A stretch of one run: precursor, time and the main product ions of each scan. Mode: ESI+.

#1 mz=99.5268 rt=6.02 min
m/z 79.019=33%; 88.022=100%; 90.947=5%; 90.966=10%; 93.112=11%; 97.026=27%.

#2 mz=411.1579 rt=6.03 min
m/z 103.056=38%; 173.056=23%; 175.113=27%; 183.117=17%; 215.057=34%; 223.129=21%; 225.150=33%; 226.152=28%; 237.049=28%; 241.150=43%; 243.160=50%; 244.156=21%; 259.164=38%; 260.007=29%; 260.172=30%; 264.053=19%; 279.178=17%; 287.188=53%; 306.206=46%; 310.319=10%; 310.915=30%; 315.215=29%; 328.836=18%; 330.191=30%; 331.215=100%; 332.213=31%; 348.193=25%; 349.160=23%; 349.223=44%; 359.252=25%; 367.221=25%; 385.178=48%; 393.161=87%; 393.471=25%; 395.201=47%; 407.363=13%.

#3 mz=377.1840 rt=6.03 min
m/z 163.040=6%; 200.090=7%; 202.115=6%; 223.135=4%; 229.159=7%; 247.078=4%; 254.876=5%; 288.148=13%; 290.897=8%; 297.240=100%; 298.243=10%; 301.363=6%; 338.051=7%; 342.235=5%; 346.389=5%; 360.675=9%; 365.045=7%; 374.206=6%; 375.245=11%; 377.185=8%.

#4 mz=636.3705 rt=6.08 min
m/z 87.045=16%; 109.100=15%; 134.094=24%; 177.113=20%; 214.173=19%; 217.033=15%; 218.203=15%; 219.125=14%; 237.145=14%; 250.116=14%; 254.152=14%; 271.156=16%; 271.262=14%; 275.082=16%; 283.125=37%; 283.171=15%; 309.224=22%; 318.929=16%; 325.728=17%; 358.834=17%; 365.138=100%; 366.138=41%; 368.928=17%; 421.223=24%; 472.838=19%; 540.863=17%; 556.607=15%; 557.292=15%; 558.273=16%; 583.281=16%; 615.092=21%; 617.806=20%; 621.914=16%; 624.387=15%; 628.571=15%; 633.712=19%.

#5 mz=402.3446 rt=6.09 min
m/z 283.263=100%; 284.266=12%; 285.266=3%.

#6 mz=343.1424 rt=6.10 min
m/z 91.056=7%; 105.032=17%; 163.075=100%; 164.077=10%; 164.105=3%; 185.080=3%; 248.942=4%; 289.093=3%; 326.178=3%; 341.300=5%; 341.339=3%.

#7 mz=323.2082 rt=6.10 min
m/z 105.068=64%; 207.123=100%; 245.066=13%; 263.080=58%; 287.884=68%; 300.990=55%; 305.940=53%; 321.241=85%.

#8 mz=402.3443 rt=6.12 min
m/z 283.263=100%; 284.266=18%.

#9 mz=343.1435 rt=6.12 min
m/z 105.033=11%; 163.075=100%; 164.077=7%; 305.095=4%.

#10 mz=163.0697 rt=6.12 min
m/z 105.033=54%; 106.039=18%; 163.072=100%.

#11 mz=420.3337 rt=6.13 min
m/z 104.078=4%; 131.081=3%; 193.123=5%; 201.087=4%; 222.976=4%; 231.166=4%; 276.999=6%; 283.085=6%; 283.268=4%; 287.150=5%; 297.024=4%; 311.088=7%; 319.312=4%; 321.025=4%; 321.137=3%; 341.266=100%; 342.284=10%; 347.082=4%; 359.864=5%; 361.191=5%; 365.139=4%; 375.225=8%; 379.189=5%; 379.711=6%; 383.150=5%; 383.321=5%; 383.861=4%; 384.326=3%; 402.198=3%; 404.281=3%; 407.175=3%; 407.867=5%; 414.469=4%.

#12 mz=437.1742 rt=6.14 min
m/z 125.092=11%; 201.126=6%; 226.155=6%; 241.159=12%; 261.175=15%; 263.907=6%; 269.142=11%; 287.011=8%; 287.183=11%; 299.892=8%; 301.864=9%; 313.203=9%; 315.205=5%; 332.225=10%; 338.792=8%; 341.257=16%; 349.225=7%; 351.203=6%; 365.128=8%; 365.152=8%; 367.894=7%; 375.237=15%; 376.224=7%; 376.253=9%; 383.147=13%; 383.178=9%; 395.194=7%; 401.160=18%; 403.055=7%; 415.493=7%; 419.178=100%; 419.327=6%; 419.824=8%; 420.183=10%; 421.187=12%; 421.219=8%.

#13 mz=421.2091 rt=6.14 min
m/z 107.083=8%; 161.094=6%; 261.083=7%; 261.180=7%; 287.199=8%; 293.812=6%; 304.240=5%; 324.013=6%; 337.208=11%; 341.265=100%; 342.269=61%; 349.216=9%; 353.009=6%; 354.172=7%; 356.923=5%; 357.229=8%; 361.253=6%; 365.056=7%; 365.150=27%; 366.142=6%; 367.141=9%; 375.239=8%; 383.185=12%; 384.167=10%; 396.206=6%; 398.481=8%; 402.170=8%; 402.230=7%; 403.193=6%; 405.194=8%; 405.313=6%; 410.178=10%; 419.010=9%; 419.177=56%; 419.227=7%; 419.482=6%.

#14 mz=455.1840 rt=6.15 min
m/z 137.092=16%; 151.149=28%; 173.122=19%; 177.130=28%; 237.077=24%; 241.141=13%; 243.159=20%; 259.161=25%; 265.111=16%; 299.945=13%; 301.157=16%; 303.162=14%; 305.348=20%; 312.204=18%; 314.209=17%; 314.853=26%; 318.891=20%; 331.167=14%; 333.343=20%; 350.177=16%; 357.224=19%; 365.085=21%; 369.081=15%; 372.663=22%; 373.168=26%; 376.250=13%; 385.173=16%; 391.211=14%; 416.157=15%; 416.259=13%; 434.770=14%; 437.182=100%; 438.189=20%; 439.854=16%; 453.164=17%; 455.179=25%.

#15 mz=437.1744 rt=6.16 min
m/z 87.047=9%; 95.046=8%; 101.022=7%; 121.098=7%; 152.076=8%; 169.121=8%; 228.144=6%; 241.148=7%; 261.163=7%; 265.168=8%; 275.197=7%; 277.005=14%; 277.035=7%; 294.825=7%; 319.201=7%; 331.213=10%; 332.908=8%; 333.810=7%; 351.202=6%; 367.138=9%; 371.159=6%; 372.985=6%; 378.980=9%; 383.154=11%; 385.153=6%; 385.307=7%; 401.163=35%; 402.164=8%; 416.422=7%; 419.173=100%; 419.352=7%; 420.177=30%; 420.374=7%; 421.173=10%; 435.146=11%; 435.195=6%.

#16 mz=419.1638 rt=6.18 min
m/z 180.994=28%; 217.944=6%; 219.096=31%; 222.978=35%; 231.197=24%; 251.117=18%; 251.244=7%; 273.983=21%; 277.002=60%; 278.029=20%; 328.824=24%; 329.895=25%; 341.255=25%; 357.284=17%; 365.148=18%; 366.897=19%; 367.151=18%; 368.748=5%; 370.900=20%; 372.753=21%; 373.814=8%; 383.159=100%; 393.222=16%; 396.443=22%; 399.161=30%; 399.209=5%; 400.245=30%; 401.163=87%; 401.339=16%; 402.145=19%; 402.164=25%; 402.219=8%; 403.200=27%; 408.829=6%; 417.268=22%.

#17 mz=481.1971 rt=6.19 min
m/z 207.059=23%; 225.159=24%; 239.123=21%; 240.840=20%; 242.149=37%; 252.104=18%; 259.158=21%; 261.176=37%; 264.055=25%; 264.083=16%; 270.185=18%; 276.999=18%; 279.186=35%; 287.185=65%; 288.182=17%; 291.200=21%; 305.198=18%; 313.203=31%; 319.233=20%; 320.221=20%; 331.216=57%; 349.230=27%; 357.231=21%; 358.437=22%; 360.168=22%; 375.242=56%; 383.190=22%; 394.230=20%; 401.256=100%; 403.258=21%; 419.272=82%; 425.131=18%; 426.822=19%; 465.133=18%; 478.307=17%; 479.283=23%.

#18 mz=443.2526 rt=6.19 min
m/z 91.052=11%; 133.084=7%; 137.130=8%; 195.116=22%; 214.223=7%; 276.151=8%; 285.100=7%; 313.205=8%; 314.181=8%; 318.902=4%; 363.309=100%; 364.311=26%; 371.187=8%; 373.405=9%; 377.315=7%; 385.027=6%; 387.256=8%; 397.848=5%; 401.161=9%; 401.204=5%; 403.187=8%; 414.011=7%; 418.742=11%; 419.136=5%; 419.173=26%; 419.420=5%; 421.170=6%; 421.994=9%; 422.172=9%; 423.180=7%; 425.315=4%; 426.884=7%; 437.189=18%; 437.290=6%; 438.186=6%; 441.354=11%.

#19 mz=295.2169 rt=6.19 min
m/z 90.972=17%; 96.051=17%; 105.067=18%; 109.062=16%; 109.106=15%; 132.083=19%; 142.081=5%; 151.097=13%; 156.098=13%; 158.968=15%; 162.136=17%; 185.141=10%; 216.131=12%; 221.146=12%; 226.957=13%; 241.191=14%; 249.219=12%; 274.162=18%; 277.218=100%; 278.217=40%; 279.226=15%; 288.853=7%.

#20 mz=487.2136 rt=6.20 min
m/z 155.107=77%; 177.112=52%; 193.068=67%; 207.043=50%; 227.123=73%; 231.128=73%; 247.163=52%; 249.147=52%; 256.874=87%; 257.098=39%; 259.134=44%; 310.887=45%; 313.283=55%; 317.193=53%; 337.061=38%; 338.144=45%; 342.204=38%; 358.878=59%; 383.286=55%; 385.934=24%; 389.750=36%; 391.307=58%; 401.261=46%; 403.231=36%; 405.169=100%; 406.823=33%; 418.808=36%; 428.298=54%; 452.430=46%; 468.110=45%; 469.321=48%; 475.037=41%; 477.211=43%; 484.364=31%; 484.814=63%; 485.384=90%.

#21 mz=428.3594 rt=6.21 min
m/z 99.044=4%; 159.110=4%; 187.014=3%; 195.133=3%; 267.133=4%; 309.279=100%; 310.282=34%; 311.283=7%; 333.322=4%; 367.179=5%; 394.290=5%; 398.851=3%; 410.181=3%; 420.216=3%.

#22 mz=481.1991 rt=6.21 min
m/z 89.063=33%; 163.035=24%; 167.113=19%; 181.080=19%; 204.094=33%; 213.041=20%; 220.004=28%; 222.906=24%; 223.070=20%; 227.202=29%; 229.132=27%; 241.145=21%; 243.159=64%; 252.132=18%; 259.087=18%; 261.173=49%; 268.176=31%; 269.167=20%; 279.183=23%; 282.899=23%; 287.192=43%; 288.190=24%; 297.157=23%; 300.263=30%; 313.208=31%; 317.114=18%; 331.211=27%; 349.217=23%; 375.240=47%; 396.198=27%; 401.254=60%; 419.271=100%; 420.293=19%; 438.833=26%; 464.189=18%; 477.939=31%.

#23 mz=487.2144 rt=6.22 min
m/z 133.087=39%; 179.105=34%; 209.135=56%; 215.046=35%; 217.200=33%; 227.202=52%; 260.811=42%; 277.008=36%; 277.128=37%; 285.185=33%; 307.807=34%; 324.164=54%; 335.119=48%; 339.161=38%; 348.116=66%; 366.096=48%; 367.273=35%; 373.226=36%; 379.388=33%; 397.224=48%; 397.251=51%; 405.691=60%; 407.332=100%; 407.365=33%; 418.881=36%; 433.251=47%; 433.314=33%; 439.326=33%; 449.074=44%; 466.768=42%; 467.119=40%; 479.827=41%; 483.288=34%; 484.390=48%; 485.325=40%; 485.377=88%.

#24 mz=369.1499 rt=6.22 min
m/z 147.065=48%; 154.934=64%; 167.095=51%; 172.946=52%; 196.095=64%; 215.020=48%; 232.965=47%; 268.265=36%; 293.212=43%; 295.161=57%; 306.874=36%; 307.216=59%; 321.211=52%; 333.063=63%; 334.671=59%; 351.148=78%; 355.036=100%.

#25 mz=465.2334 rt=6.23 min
m/z 85.064=10%; 133.104=6%; 157.099=7%; 173.133=9%; 189.166=7%; 195.029=8%; 203.178=7%; 207.051=8%; 211.063=8%; 227.123=5%; 227.199=18%; 229.078=7%; 273.853=6%; 293.168=5%; 301.088=5%; 311.197=7%; 311.875=6%; 332.111=7%; 348.202=8%; 350.873=7%; 385.292=100%; 386.290=39%; 387.172=5%; 393.158=7%; 394.234=8%; 395.193=6%; 406.714=11%; 412.824=7%; 418.731=10%; 429.328=6%; 429.856=7%; 434.260=8%; 437.180=6%; 445.284=6%; 447.165=7%; 447.847=7%.

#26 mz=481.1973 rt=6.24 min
m/z 89.060=26%; 109.098=22%; 125.095=34%; 137.093=34%; 149.133=45%; 167.020=22%; 190.950=24%; 193.126=25%; 205.092=37%; 207.053=26%; 221.114=24%; 232.123=32%; 241.144=71%; 251.078=37%; 275.059=24%; 284.087=25%; 287.191=88%; 311.235=31%; 313.202=35%; 323.239=23%; 324.808=31%; 337.233=21%; 340.829=21%; 375.238=100%; 399.246=23%; 401.261=27%; 402.256=37%; 418.747=48%; 419.267=31%; 425.298=26%; 445.197=22%; 464.033=37%; 464.817=36%; 470.261=35%; 478.929=42%; 479.290=38%.

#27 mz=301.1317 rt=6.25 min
m/z 167.083=100%; 227.063=54%; 241.078=65%; 249.899=65%; 254.871=45%; 260.925=62%; 285.281=56%; 291.228=51%; 291.278=29%.

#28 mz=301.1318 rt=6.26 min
m/z 90.053=87%; 144.039=87%; 201.079=81%; 267.908=28%; 270.020=93%; 274.907=82%; 298.980=100%.

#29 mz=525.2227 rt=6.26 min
m/z 99.078=14%; 113.062=14%; 123.081=12%; 163.151=13%; 207.049=20%; 221.137=16%; 225.152=22%; 227.117=15%; 233.072=27%; 241.142=20%; 243.158=38%; 252.248=20%; 269.169=16%; 287.199=12%; 325.086=16%; 331.211=14%; 341.130=12%; 347.155=17%; 349.230=15%; 349.359=15%; 349.910=21%; 350.850=13%; 368.323=15%; 375.258=14%; 377.247=15%; 400.214=16%; 401.248=14%; 419.262=15%; 425.903=14%; 443.257=28%; 445.282=100%; 446.290=16%; 455.276=15%; 464.800=13%; 496.821=14%; 521.218=14%.

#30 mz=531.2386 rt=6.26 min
m/z 134.107=57%; 135.092=44%; 140.070=47%; 141.102=47%; 177.150=48%; 187.143=42%; 196.105=42%; 213.217=41%; 216.935=39%; 231.110=48%; 239.106=40%; 245.130=38%; 275.165=42%; 291.183=40%; 297.104=52%; 312.832=83%; 325.235=49%; 353.247=38%; 359.096=52%; 359.657=40%; 378.250=52%; 378.889=47%; 403.245=44%; 407.233=40%; 411.945=38%; 418.977=73%; 423.208=40%; 433.957=37%; 443.203=69%; 447.263=41%; 449.160=62%; 451.298=63%; 497.283=52%; 507.498=62%; 529.302=100%; 529.369=60%.

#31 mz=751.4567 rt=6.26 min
m/z 87.045=50%; 101.059=42%; 140.068=45%; 174.015=40%; 199.095=41%; 275.137=36%; 283.183=41%; 307.178=40%; 331.203=47%; 355.328=55%; 357.206=34%; 369.220=46%; 371.167=40%; 384.200=34%; 401.150=39%; 426.090=33%; 435.235=48%; 485.030=36%; 525.235=78%; 561.327=45%; 583.196=54%; 586.341=70%; 595.119=34%; 608.524=35%; 608.786=40%; 667.465=39%; 670.217=40%; 685.862=35%; 691.397=32%; 708.870=37%; 713.983=32%; 714.430=45%; 715.012=37%; 729.435=36%; 749.454=90%; 749.948=100%.

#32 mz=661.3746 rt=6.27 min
m/z 121.101=49%; 123.087=39%; 124.080=51%; 212.155=37%; 221.140=36%; 227.197=95%; 228.208=45%; 229.158=35%; 230.203=34%; 231.111=36%; 251.157=37%; 293.165=45%; 317.251=43%; 331.229=38%; 363.164=35%; 365.213=39%; 367.247=39%; 375.205=37%; 378.146=34%; 389.882=36%; 419.252=42%; 466.264=48%; 479.245=37%; 530.342=50%; 543.712=36%; 552.147=34%; 604.415=36%; 621.793=36%; 639.359=39%; 641.450=76%; 650.416=39%; 650.855=36%; 651.393=34%; 658.514=36%; 658.893=60%; 659.412=100%.

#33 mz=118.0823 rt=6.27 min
m/z 100.018=14%; 108.998=8%; 118.084=100%.

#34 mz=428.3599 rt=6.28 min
m/z 309.277=100%; 310.283=28%; 426.352=3%.

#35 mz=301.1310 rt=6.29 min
m/z 119.082=100%; 193.054=55%; 239.151=59%; 251.962=64%; 283.260=31%; 285.241=62%.

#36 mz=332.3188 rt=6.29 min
m/z 91.056=51%; 151.006=45%; 188.113=40%; 220.938=47%; 240.269=100%; 243.137=49%; 270.933=82%; 294.967=19%; 313.206=9%; 313.926=31%; 315.195=41%.

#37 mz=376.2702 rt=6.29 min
m/z 125.092=100%; 154.941=65%; 173.116=48%; 201.167=51%; 208.169=53%; 231.056=55%; 243.212=17%; 261.097=56%; 265.240=9%; 276.089=33%; 291.915=85%; 295.105=35%; 313.049=17%; 327.129=61%; 330.734=75%; 340.889=52%; 350.184=42%; 353.060=42%; 357.882=83%; 359.281=55%; 365.187=84%.

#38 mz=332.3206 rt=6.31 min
m/z 215.184=41%; 216.916=9%; 224.023=38%; 237.130=68%; 240.272=52%; 241.268=40%; 276.117=38%; 286.064=39%; 310.908=100%; 313.303=62%; 314.209=37%; 330.190=34%.

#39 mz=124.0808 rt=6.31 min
m/z 106.004=87%; 107.059=100%.

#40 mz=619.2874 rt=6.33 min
m/z 89.063=20%; 119.094=16%; 202.166=22%; 244.916=18%; 246.921=16%; 251.069=18%; 260.116=18%; 266.925=21%; 267.935=17%; 271.938=20%; 272.945=28%; 281.172=27%; 348.135=16%; 349.948=19%; 357.227=20%; 390.861=25%; 394.718=26%; 425.269=20%; 429.245=16%; 464.867=22%; 478.007=21%; 499.361=100%; 500.369=38%; 515.359=31%; 519.986=16%; 523.170=16%; 531.285=20%; 539.362=20%; 549.955=17%; 558.041=24%; 567.086=18%; 580.826=22%; 597.367=19%; 611.686=21%; 616.792=23%; 617.358=27%.

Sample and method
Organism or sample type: Homo sapiens
Instrument: maXis
Study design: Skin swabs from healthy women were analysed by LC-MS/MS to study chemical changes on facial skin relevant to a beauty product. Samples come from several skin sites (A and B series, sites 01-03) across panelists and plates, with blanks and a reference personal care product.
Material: facial skin swab
Method: C18 reverse phase, ESI positive, maXis
Extract: ethanol-water 1:1
Clinical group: healthy
Title: Shiseido skin samples
Repository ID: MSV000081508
